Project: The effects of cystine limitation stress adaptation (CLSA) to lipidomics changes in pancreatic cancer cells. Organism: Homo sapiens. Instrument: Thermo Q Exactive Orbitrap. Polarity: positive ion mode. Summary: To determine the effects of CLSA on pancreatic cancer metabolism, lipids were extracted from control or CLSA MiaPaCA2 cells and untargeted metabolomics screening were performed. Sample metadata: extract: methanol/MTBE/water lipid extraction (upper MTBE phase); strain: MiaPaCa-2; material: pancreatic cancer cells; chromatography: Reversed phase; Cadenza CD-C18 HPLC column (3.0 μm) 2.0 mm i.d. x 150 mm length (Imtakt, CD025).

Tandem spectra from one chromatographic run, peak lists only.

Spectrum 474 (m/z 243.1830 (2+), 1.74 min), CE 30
424.306 9
345.238 4
303.199 6
302.196 54
243.183 58
202.107 2
193.139 13
128.107 3
123.117 35
103.095 3
102.092 100
85.065 2
81.070 5
62.061 24
57.071 2

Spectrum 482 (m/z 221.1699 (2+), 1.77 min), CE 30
380.279 16
302.196 21
301.212 5
259.173 7
258.170 85
221.170 98
193.122 14
179.107 13
175.112 5
171.125 31
165.055 34
161.096 8
140.143 13
137.060 8
128.107 5
123.117 65
102.092 100
90.977 6
81.071 11
62.061 27
58.066 44
57.071 16

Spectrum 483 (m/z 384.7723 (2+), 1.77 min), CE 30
586.377 4
585.375 20
485.286 4
384.772 33
335.229 3
334.727 19
314.712 3
302.196 4
284.186 7
234.178 17
202.107 10
193.139 6
184.170 8
128.107 4
123.117 21
123.042 3
102.128 12
102.092 100
88.113 4
84.081 3
81.070 6
62.061 8

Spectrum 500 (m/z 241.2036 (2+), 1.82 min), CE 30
343.267 8
342.264 55
241.203 34
140.143 9
123.117 33
102.128 8
84.081 6
81.071 11
58.066 100

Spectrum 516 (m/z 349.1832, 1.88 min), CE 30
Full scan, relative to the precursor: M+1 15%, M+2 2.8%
349.183 100
331.153 1

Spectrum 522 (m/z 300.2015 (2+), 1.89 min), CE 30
416.228 8
302.196 17
300.199 17
283.175 27
250.154 24
216.123 35
202.107 21
193.640 8
193.139 74
177.112 22
159.065 11
143.094 23
136.062 7
133.086 73
123.117 39
102.128 18
102.092 47
89.060 100
88.113 10
81.070 7
74.097 8
62.061 8

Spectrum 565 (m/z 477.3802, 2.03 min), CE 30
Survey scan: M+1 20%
376.259 5
102.128 100
60.082 2

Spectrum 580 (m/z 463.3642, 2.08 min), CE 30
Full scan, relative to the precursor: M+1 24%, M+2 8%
376.259 4
88.113 100

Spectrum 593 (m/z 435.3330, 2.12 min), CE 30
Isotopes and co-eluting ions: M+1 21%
376.259 100
60.082 31

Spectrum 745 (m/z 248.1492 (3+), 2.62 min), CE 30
213.112 20
171.065 42
153.091 15
137.096 10
131.070 17
125.096 15
123.081 38
113.060 71
111.081 36
101.060 100
99.045 71
97.255 15
97.065 47
85.065 23
74.097 36
71.050 57
69.223 8
69.221 23
60.082 26
59.050 65
57.034 35
55.055 13

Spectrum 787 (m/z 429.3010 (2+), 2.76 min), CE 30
359.029 3
277.216 11
233.190 11
209.117 8
177.112 23
165.091 39
147.080 8
133.086 79
131.070 7
121.065 56
103.132 14
102.128 61
102.068 3
97.256 5
93.070 3
89.060 100
88.113 13
87.045 19
80.055 8
74.097 9
73.065 5
69.799 3

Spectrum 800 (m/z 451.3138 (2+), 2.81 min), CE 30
277.216 12
233.190 11
221.138 4
209.118 7
177.112 24
175.097 5
165.091 26
147.080 9
133.086 76
131.070 9
124.081 5
121.065 44
102.128 9
102.068 5
97.256 5
89.060 100
88.113 13
87.045 24
80.055 6
74.097 5
73.065 4
69.115 7

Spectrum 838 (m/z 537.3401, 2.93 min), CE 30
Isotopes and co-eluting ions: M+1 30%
537.340 100
184.073 2
102.128 1
68.923 1

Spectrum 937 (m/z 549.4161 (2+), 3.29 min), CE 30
506.236 36
408.259 20
386.277 17
233.175 14
227.201 13
175.133 37
164.008 20
157.123 15
137.107 4
133.086 5
120.966 28
117.091 100
115.076 40
108.086 25
103.132 8
102.128 30
99.081 16
97.258 6
97.255 5
89.060 9
88.113 11
87.045 41

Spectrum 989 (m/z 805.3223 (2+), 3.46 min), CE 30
517.171 2
473.145 6
346.605 3
346.105 25
333.207 6
281.102 41
263.091 8
237.076 24
228.572 9
228.070 75
206.058 8
194.053 2
193.050 46
184.073 9
150.026 2
149.023 100
133.086 14

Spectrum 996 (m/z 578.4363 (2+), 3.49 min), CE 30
233.175 11
184.073 2
175.133 30
157.122 14
123.081 7
117.091 67
115.076 29
113.060 3
108.086 22
104.108 4
102.128 100
101.097 6
101.060 3
99.081 11
99.045 5
97.257 7
97.065 11
88.113 16
87.045 23
85.102 7

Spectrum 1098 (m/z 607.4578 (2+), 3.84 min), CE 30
688.422 3
309.226 3
233.175 20
184.074 3
175.133 48
159.138 3
157.122 14
123.042 4
118.094 3
117.091 100
115.076 36
108.086 37
103.131 5
102.128 40
101.096 4
99.081 20
99.045 4
97.257 5
97.255 3
97.065 11
88.113 9
87.045 36

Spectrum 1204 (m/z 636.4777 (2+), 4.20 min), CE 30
233.190 2
233.175 6
184.073 21
175.133 17
157.122 6
149.060 100
123.081 6
117.091 43
115.076 24
113.060 2
108.086 11
105.034 3
102.128 47
101.096 2
99.081 7
99.045 8
97.258 3
97.255 8
97.065 12
88.113 17

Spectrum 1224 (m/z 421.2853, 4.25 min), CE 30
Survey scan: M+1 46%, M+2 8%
172.142 3
171.138 5
103.131 10
102.128 22
99.045 3
88.113 2
85.102 3
74.097 4
69.025 4
61.085 2
60.082 100
59.061 13
57.071 3

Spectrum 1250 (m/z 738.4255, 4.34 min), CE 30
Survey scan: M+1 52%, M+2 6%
102.128 100
85.102 11

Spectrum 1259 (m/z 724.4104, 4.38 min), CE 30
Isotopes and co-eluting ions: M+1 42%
88.113 100
71.086 4

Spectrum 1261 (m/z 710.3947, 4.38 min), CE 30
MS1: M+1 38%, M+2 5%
102.128 2
74.097 100
57.071 5

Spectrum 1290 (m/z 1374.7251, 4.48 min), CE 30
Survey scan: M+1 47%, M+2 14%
102.128 100
97.255 3

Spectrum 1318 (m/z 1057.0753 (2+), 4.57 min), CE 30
2091.411 20
1752.645 22
1282.543 22
677.118 17
637.307 35
607.797 18
581.243 100
362.409 16
303.216 15
155.070 33

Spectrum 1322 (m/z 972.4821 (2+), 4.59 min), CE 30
638.309 13
637.305 80
582.246 13
581.243 100
525.181 18
393.086 3

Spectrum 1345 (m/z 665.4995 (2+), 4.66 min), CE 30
1254.687 4
934.067 3
932.885 3
727.522 3
408.877 3
291.217 4
272.104 3
233.175 12
228.387 3
184.073 100
175.133 35
157.122 20
117.091 60
115.076 26
108.086 25
102.128 6
101.097 7
99.081 4
97.738 3
97.258 6
97.255 17
97.065 4

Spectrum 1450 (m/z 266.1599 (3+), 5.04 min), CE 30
486.929 4
249.233 4
139.076 5
131.070 14
123.081 55
121.101 23
115.076 31
113.060 16
102.128 7
101.060 100
99.044 28
97.257 23
97.065 14
87.045 4
81.070 6
74.097 8
71.050 28
69.002 31
60.082 4
59.050 52
57.071 4
57.034 23

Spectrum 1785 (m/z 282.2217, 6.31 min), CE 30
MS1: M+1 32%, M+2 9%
282.222 100
211.131 1
210.128 1
134.096 1
123.081 1
101.060 1
97.065 1
95.086 1
87.045 1
69.002 1
69.000 2
59.050 1

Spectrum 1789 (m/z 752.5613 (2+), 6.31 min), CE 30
1171.312 11
944.374 12
867.177 11
842.902 10
387.250 11
263.056 11
235.315 9
233.175 15
227.827 12
184.074 13
175.133 42
157.122 35
140.960 11
117.091 100
115.076 82
114.924 9
108.086 17

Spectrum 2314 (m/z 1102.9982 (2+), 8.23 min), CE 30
2198.031 2
2137.302 3
2067.677 4
1966.238 3
1948.624 3
1765.392 2
1488.644 3
1424.881 3
801.843 2
691.366 3
648.524 3
541.346 2
504.695 2
395.574 2
389.028 2
343.513 2
327.144 4
259.117 4
241.107 16
173.081 8
156.074 4
155.070 100
